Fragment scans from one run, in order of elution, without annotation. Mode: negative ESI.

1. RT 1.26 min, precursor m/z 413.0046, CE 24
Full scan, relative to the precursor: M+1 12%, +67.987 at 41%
ProductMz | RelativeIntensity
:-: | :-:
127.000 | 1000
141.016 | 659
246.982 | 306
260.893 | 188
232.966 | 180
59.013 | 156
209.004 | 96
122.984 | 80
250.032 | 77
112.985 | 70
360.274 | 63
52.065 | 45
59.962 | 41

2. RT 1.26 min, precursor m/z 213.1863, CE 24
ProductMz | RelativeIntensity
:-: | :-:
213.186 | 1000
130.086 | 790
145.061 | 407
131.081 | 340
145.097 | 267
78.958 | 244
131.045 | 160
59.012 | 158
88.039 | 127
168.920 | 99
211.170 | 89
132.029 | 87
146.046 | 80
130.061 | 73
169.918 | 71
82.039 | 68
113.035 | 59
131.090 | 59

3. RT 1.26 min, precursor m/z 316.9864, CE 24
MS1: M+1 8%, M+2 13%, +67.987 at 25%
ProductMz | RelativeIntensity
:-: | :-:
127.000 | 1000
59.013 | 669
112.985 | 510
235.974 | 389
141.016 | 203
216.929 | 190
234.976 | 163
191.983 | 147
168.027 | 115
96.968 | 83
232.965 | 82
246.981 | 78
92.073 | 76
198.919 | 73
236.016 | 72
118.003 | 62

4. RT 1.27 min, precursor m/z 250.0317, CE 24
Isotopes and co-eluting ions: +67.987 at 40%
ProductMz | RelativeIntensity
:-: | :-:
127.000 | 1000
168.027 | 890
96.968 | 384
59.012 | 302
141.017 | 170
112.984 | 141
78.957 | 115
167.043 | 93
100.059 | 84

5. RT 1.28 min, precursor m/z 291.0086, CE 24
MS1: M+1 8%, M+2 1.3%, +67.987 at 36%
ProductMz | RelativeIntensity
:-: | :-:
127.000 | 1000
141.016 | 428
59.012 | 264
128.004 | 38

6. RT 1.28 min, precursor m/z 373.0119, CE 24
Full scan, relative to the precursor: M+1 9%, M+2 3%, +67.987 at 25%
ProductMz | RelativeIntensity
:-: | :-:
127.000 | 1000
141.016 | 674
59.012 | 134
209.004 | 58
128.004 | 33
223.022 | 33

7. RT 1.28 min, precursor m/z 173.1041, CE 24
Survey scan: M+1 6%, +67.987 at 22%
ProductMz | RelativeIntensity
:-: | :-:
131.082 | 1000
89.023 | 139
173.104 | 118
61.987 | 94
171.102 | 84
132.085 | 70
156.077 | 65
171.139 | 64
127.112 | 47
59.012 | 41
92.074 | 35

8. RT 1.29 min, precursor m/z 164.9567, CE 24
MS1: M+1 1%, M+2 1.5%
ProductMz | RelativeIntensity
:-: | :-:
96.968 | 1000
78.958 | 179

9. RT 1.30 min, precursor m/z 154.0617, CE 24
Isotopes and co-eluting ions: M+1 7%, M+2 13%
ProductMz | RelativeIntensity
:-: | :-:
96.968 | 1000
154.061 | 432
78.958 | 396
136.917 | 141
93.044 | 132
59.012 | 129
137.035 | 127
95.060 | 85
67.029 | 72
110.071 | 64
81.045 | 56
57.033 | 42

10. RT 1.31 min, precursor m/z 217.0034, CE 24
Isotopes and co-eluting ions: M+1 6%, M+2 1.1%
ProductMz | RelativeIntensity
:-: | :-:
96.968 | 1000
59.013 | 711
174.992 | 354
217.003 | 354
78.958 | 303
198.918 | 142
135.044 | 35

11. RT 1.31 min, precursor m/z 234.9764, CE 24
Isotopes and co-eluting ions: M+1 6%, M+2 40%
ProductMz | RelativeIntensity
:-: | :-:
59.012 | 1000
191.984 | 101
96.968 | 65
207.953 | 50
127.000 | 44

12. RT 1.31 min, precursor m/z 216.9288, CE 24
ProductMz | RelativeIntensity
:-: | :-:
96.968 | 1000
59.013 | 715
174.992 | 330
78.958 | 300
135.044 | 145
198.918 | 116
138.019 | 71
61.987 | 35

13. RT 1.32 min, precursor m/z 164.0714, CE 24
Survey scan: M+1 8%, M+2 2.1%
ProductMz | RelativeIntensity
:-: | :-:
96.968 | 1000
147.044 | 747
164.071 | 471
72.008 | 232
78.958 | 173
148.048 | 71

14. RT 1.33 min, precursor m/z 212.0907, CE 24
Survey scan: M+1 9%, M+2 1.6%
ProductMz | RelativeIntensity
:-: | :-:
130.086 | 1000
131.090 | 62
59.013 | 55
126.037 | 34
212.090 | 31

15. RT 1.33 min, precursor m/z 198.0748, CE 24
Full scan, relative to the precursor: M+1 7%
ProductMz | RelativeIntensity
:-: | :-:
130.086 | 1000
78.958 | 201
131.090 | 73
156.894 | 49
198.075 | 38
131.081 | 37
59.012 | 37

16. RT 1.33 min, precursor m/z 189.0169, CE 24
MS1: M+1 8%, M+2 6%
ProductMz | RelativeIntensity
:-: | :-:
121.028 | 1000
130.087 | 91
107.049 | 63
187.007 | 60
122.032 | 59
78.958 | 58
59.012 | 51
159.015 | 43
156.894 | 37
160.976 | 30

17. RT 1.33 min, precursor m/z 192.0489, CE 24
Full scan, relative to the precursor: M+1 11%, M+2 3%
ProductMz | RelativeIntensity
:-: | :-:
74.006 | 1000
159.894 | 61
192.049 | 55
122.032 | 48
59.012 | 47
160.892 | 42
71.990 | 40

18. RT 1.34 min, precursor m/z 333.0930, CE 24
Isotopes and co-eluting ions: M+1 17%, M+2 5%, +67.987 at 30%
ProductMz | RelativeIntensity
:-: | :-:
192.049 | 1000
74.006 | 792
127.000 | 117
96.968 | 103
171.059 | 81
304.049 | 71
112.985 | 70
122.985 | 68
251.936 | 64
52.902 | 55
52.929 | 54

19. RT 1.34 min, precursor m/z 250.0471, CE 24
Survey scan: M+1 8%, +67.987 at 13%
ProductMz | RelativeIntensity
:-: | :-:
96.968 | 1000
168.028 | 292
127.000 | 281
59.012 | 132
78.958 | 127
221.094 | 124
61.987 | 114
164.071 | 95
92.075 | 81
184.820 | 75
213.242 | 74
142.059 | 60

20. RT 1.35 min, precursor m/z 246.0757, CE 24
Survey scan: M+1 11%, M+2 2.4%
ProductMz | RelativeIntensity
:-: | :-:
164.071 | 1000
96.968 | 210
164.956 | 147
165.075 | 106
147.044 | 72
178.972 | 55

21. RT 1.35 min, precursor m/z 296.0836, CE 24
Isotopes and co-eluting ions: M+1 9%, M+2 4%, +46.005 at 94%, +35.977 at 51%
ProductMz | RelativeIntensity
:-: | :-:
134.046 | 1000
130.086 | 154
121.028 | 116
213.907 | 115
212.091 | 80
92.076 | 62
59.012 | 55

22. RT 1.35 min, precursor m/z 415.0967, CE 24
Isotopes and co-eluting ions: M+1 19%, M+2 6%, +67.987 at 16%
ProductMz | RelativeIntensity
:-: | :-:
192.049 | 1000
59.012 | 332
127.000 | 321
92.075 | 303
339.160 | 219
272.340 | 211
347.063 | 211
119.098 | 204
74.006 | 165
50.022 | 132

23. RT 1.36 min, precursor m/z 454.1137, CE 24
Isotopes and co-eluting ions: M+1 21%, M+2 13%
ProductMz | RelativeIntensity
:-: | :-:
127.000 | 1000
141.016 | 979
92.077 | 476
441.323 | 418
229.136 | 374
448.440 | 365
273.100 | 344
141.969 | 342
342.150 | 342
92.072 | 317

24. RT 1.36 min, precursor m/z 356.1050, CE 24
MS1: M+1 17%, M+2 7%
ProductMz | RelativeIntensity
:-: | :-:
134.046 | 1000
130.086 | 349
80.944 | 203
152.991 | 200
77.010 | 195

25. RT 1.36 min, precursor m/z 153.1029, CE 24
ProductMz | RelativeIntensity
:-: | :-:
96.968 | 1000
95.060 | 976
59.012 | 840
81.045 | 764
153.103 | 588
67.029 | 493
65.997 | 486
137.035 | 479
93.044 | 432
107.048 | 389
78.958 | 347
80.049 | 316
96.056 | 267
77.969 | 245
122.072 | 230
68.013 | 216

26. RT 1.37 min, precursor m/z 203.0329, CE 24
ProductMz | RelativeIntensity
:-: | :-:
121.028 | 1000
59.013 | 520
174.992 | 226
116.049 | 203
160.976 | 103
159.092 | 100
122.032 | 95
74.023 | 90
201.025 | 80
72.008 | 78
78.958 | 65
123.044 | 58
135.044 | 50
142.066 | 49
160.891 | 38
130.086 | 34
79.956 | 34
157.035 | 34

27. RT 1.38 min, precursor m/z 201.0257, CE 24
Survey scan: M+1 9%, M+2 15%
ProductMz | RelativeIntensity
:-: | :-:
59.012 | 1000
199.170 | 261
201.026 | 247
78.957 | 187
199.135 | 97
159.015 | 57
157.034 | 51
118.051 | 40
85.014 | 39
120.839 | 35
194.847 | 34
58.089 | 30

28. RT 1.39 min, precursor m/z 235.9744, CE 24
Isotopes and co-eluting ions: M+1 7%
ProductMz | RelativeIntensity
:-: | :-:
59.013 | 1000
191.983 | 74

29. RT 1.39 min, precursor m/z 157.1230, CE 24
ProductMz | RelativeIntensity
:-: | :-:
59.013 | 1000
157.123 | 371
115.920 | 185
96.968 | 82
100.932 | 69
89.023 | 59
113.096 | 42
113.925 | 38
116.927 | 32
78.958 | 32
130.040 | 30
114.934 | 30

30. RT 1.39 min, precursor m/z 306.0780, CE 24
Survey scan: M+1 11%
ProductMz | RelativeIntensity
:-: | :-:
141.016 | 1000
59.012 | 384
128.034 | 375
260.893 | 199
204.170 | 184
235.749 | 173
127.002 | 171
97.028 | 171
134.862 | 164
226.035 | 157
269.259 | 156

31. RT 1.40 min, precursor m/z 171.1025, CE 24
ProductMz | RelativeIntensity
:-: | :-:
171.102 | 1000
168.989 | 312
89.023 | 312
127.112 | 225
78.958 | 178
127.076 | 133
58.028 | 88
59.012 | 84
128.086 | 72
57.033 | 71
75.036 | 67

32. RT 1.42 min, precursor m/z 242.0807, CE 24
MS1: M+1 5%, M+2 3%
ProductMz | RelativeIntensity
:-: | :-:
59.012 | 1000
168.042 | 621
78.958 | 320
131.082 | 70
141.103 | 60
73.100 | 54
219.745 | 54
139.111 | 51

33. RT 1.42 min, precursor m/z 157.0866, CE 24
ProductMz | RelativeIntensity
:-: | :-:
59.013 | 1000
115.920 | 219
157.086 | 205
96.969 | 110
89.023 | 63
100.932 | 58
113.925 | 47
78.958 | 41
113.096 | 38
130.040 | 35
116.927 | 32

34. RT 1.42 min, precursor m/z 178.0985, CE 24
ProductMz | RelativeIntensity
:-: | :-:
96.968 | 1000
59.013 | 184
78.958 | 180
178.098 | 89
120.056 | 32
161.045 | 30

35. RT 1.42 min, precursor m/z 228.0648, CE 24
ProductMz | RelativeIntensity
:-: | :-:
168.043 | 1000
78.958 | 766
211.134 | 334
139.948 | 298
128.997 | 279
91.013 | 234
80.018 | 228

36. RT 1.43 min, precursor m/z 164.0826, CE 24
ProductMz | RelativeIntensity
:-: | :-:
96.968 | 1000
147.044 | 167
78.958 | 150
72.008 | 50
105.045 | 31
117.927 | 30
138.055 | 30

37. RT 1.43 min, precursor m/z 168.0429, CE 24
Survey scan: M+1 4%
ProductMz | RelativeIntensity
:-: | :-:
78.958 | 1000
168.043 | 54
96.968 | 33
125.071 | 32

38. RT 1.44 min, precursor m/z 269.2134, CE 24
ProductMz | RelativeIntensity
:-: | :-:
269.217 | 1000
59.012 | 689
186.939 | 583
200.954 | 532
267.235 | 176
187.009 | 172
78.958 | 152
245.033 | 136

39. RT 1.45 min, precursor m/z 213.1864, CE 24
ProductMz | RelativeIntensity
:-: | :-:
213.186 | 1000
78.958 | 278
180.859 | 215
168.920 | 143
59.012 | 122
179.859 | 97
169.918 | 67
130.086 | 64
138.160 | 57
182.860 | 56
131.081 | 52
132.072 | 52
61.070 | 42

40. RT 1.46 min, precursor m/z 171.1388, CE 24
ProductMz | RelativeIntensity
:-: | :-:
171.138 | 1000
127.112 | 431
89.023 | 418
78.958 | 232
92.074 | 171
127.075 | 145
131.081 | 121
105.045 | 104
144.056 | 99
115.945 | 97
164.917 | 90
59.012 | 88
58.028 | 77
84.997 | 70
62.908 | 68

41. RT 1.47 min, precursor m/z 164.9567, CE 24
ProductMz | RelativeIntensity
:-: | :-:
96.968 | 1000
78.958 | 221
162.893 | 87
106.040 | 59
138.055 | 51
147.044 | 40

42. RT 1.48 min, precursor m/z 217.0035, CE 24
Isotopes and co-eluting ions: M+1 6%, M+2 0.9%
ProductMz | RelativeIntensity
:-: | :-:
59.013 | 1000
217.003 | 521
174.992 | 489
96.968 | 254
78.958 | 85
198.917 | 41
215.011 | 35

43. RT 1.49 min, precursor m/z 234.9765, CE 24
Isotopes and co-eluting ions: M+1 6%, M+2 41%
ProductMz | RelativeIntensity
:-: | :-:
59.013 | 1000
191.984 | 83
234.976 | 36

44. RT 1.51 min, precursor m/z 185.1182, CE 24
ProductMz | RelativeIntensity
:-: | :-:
185.118 | 1000
141.092 | 282
59.012 | 259
159.013 | 217
141.128 | 190
183.138 | 167

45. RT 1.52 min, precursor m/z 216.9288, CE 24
ProductMz | RelativeIntensity
:-: | :-:
59.013 | 1000
174.992 | 467
96.968 | 246
78.958 | 92
198.918 | 30
60.016 | 30

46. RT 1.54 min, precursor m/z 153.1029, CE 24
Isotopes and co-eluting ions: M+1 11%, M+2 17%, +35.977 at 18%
ProductMz | RelativeIntensity
:-: | :-:
95.060 | 1000
65.997 | 637
81.045 | 609
118.899 | 540
78.958 | 484
120.896 | 442
59.012 | 385
153.102 | 384
96.968 | 378
67.029 | 365
151.087 | 346
109.040 | 326

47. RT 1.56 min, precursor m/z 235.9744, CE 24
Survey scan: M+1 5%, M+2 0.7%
ProductMz | RelativeIntensity
:-: | :-:
59.013 | 1000
191.984 | 64
235.974 | 32

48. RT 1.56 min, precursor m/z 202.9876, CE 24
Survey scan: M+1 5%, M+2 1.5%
ProductMz | RelativeIntensity
:-: | :-:
59.013 | 1000
174.992 | 287
201.025 | 167
202.987 | 156
160.976 | 94
157.035 | 44
60.016 | 30

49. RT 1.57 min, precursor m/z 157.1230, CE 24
ProductMz | RelativeIntensity
:-: | :-:
157.123 | 1000
59.013 | 949
115.920 | 314
96.968 | 123
78.958 | 100
100.933 | 82
113.096 | 67
130.041 | 64
99.924 | 60
116.927 | 58
139.076 | 44
58.028 | 35

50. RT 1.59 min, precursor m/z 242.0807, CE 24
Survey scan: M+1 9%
ProductMz | RelativeIntensity
:-: | :-:
59.013 | 1000
168.043 | 530
78.958 | 363

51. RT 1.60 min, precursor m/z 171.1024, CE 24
ProductMz | RelativeIntensity
:-: | :-:
171.102 | 1000
127.112 | 286
89.023 | 235
59.012 | 185
78.958 | 177
153.092 | 124
127.076 | 118
169.087 | 99
107.133 | 77
103.143 | 74
96.968 | 73

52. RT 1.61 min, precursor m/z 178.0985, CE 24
ProductMz | RelativeIntensity
:-: | :-:
96.968 | 1000
59.013 | 448
78.958 | 298
178.098 | 219
120.056 | 79
90.932 | 53
92.928 | 51
89.924 | 39
91.920 | 35
87.007 | 35
158.925 | 31

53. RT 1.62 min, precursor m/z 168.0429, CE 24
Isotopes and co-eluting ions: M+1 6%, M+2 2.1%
ProductMz | RelativeIntensity
:-: | :-:
78.958 | 1000
168.042 | 70
109.040 | 44
125.071 | 38
97.065 | 33

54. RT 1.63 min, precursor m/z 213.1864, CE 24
ProductMz | RelativeIntensity
:-: | :-:
213.186 | 1000
78.958 | 261
180.857 | 223
168.920 | 138
59.012 | 133
169.918 | 101
179.858 | 80
182.860 | 80
52.049 | 43

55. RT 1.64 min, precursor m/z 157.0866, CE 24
ProductMz | RelativeIntensity
:-: | :-:
59.013 | 1000
157.087 | 452
115.920 | 367
96.968 | 214
113.096 | 129
78.958 | 122
116.927 | 100
100.932 | 89
130.041 | 74
89.023 | 71
99.925 | 67
113.925 | 59
57.033 | 55
58.028 | 45

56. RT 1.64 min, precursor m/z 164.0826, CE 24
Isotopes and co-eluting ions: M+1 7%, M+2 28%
ProductMz | RelativeIntensity
:-: | :-:
96.968 | 1000
78.958 | 167
164.082 | 118
105.045 | 116
138.056 | 110
121.028 | 110
106.040 | 80
118.923 | 77
120.056 | 59
161.894 | 53
83.024 | 45
81.952 | 45
121.051 | 43
71.087 | 42
104.048 | 41
94.028 | 40

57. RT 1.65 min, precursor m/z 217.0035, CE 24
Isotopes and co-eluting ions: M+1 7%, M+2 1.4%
ProductMz | RelativeIntensity
:-: | :-:
59.013 | 1000
217.003 | 569
174.992 | 557
96.969 | 226
78.958 | 85
215.010 | 43
198.918 | 33
60.016 | 33

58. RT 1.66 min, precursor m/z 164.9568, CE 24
ProductMz | RelativeIntensity
:-: | :-:
96.968 | 1000
78.958 | 205
162.893 | 145
90.922 | 82
138.055 | 76
105.044 | 67
82.040 | 55
59.976 | 35

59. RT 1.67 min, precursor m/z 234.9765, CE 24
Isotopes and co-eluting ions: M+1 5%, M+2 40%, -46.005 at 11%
ProductMz | RelativeIntensity
:-: | :-:
59.013 | 1000
191.984 | 82
207.953 | 39

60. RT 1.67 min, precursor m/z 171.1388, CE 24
ProductMz | RelativeIntensity
:-: | :-:
171.138 | 1000
127.112 | 397
78.958 | 190
89.023 | 182
127.076 | 125
125.097 | 118
153.091 | 107
80.112 | 95
59.013 | 93
165.930 | 77
58.056 | 76

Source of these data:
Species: Homo sapiens
Mass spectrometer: Thermo Q Exactive Orbitrap
Strain: THP1
Genotype: IFITM3 overexpression
Material: cultured cells
Sample: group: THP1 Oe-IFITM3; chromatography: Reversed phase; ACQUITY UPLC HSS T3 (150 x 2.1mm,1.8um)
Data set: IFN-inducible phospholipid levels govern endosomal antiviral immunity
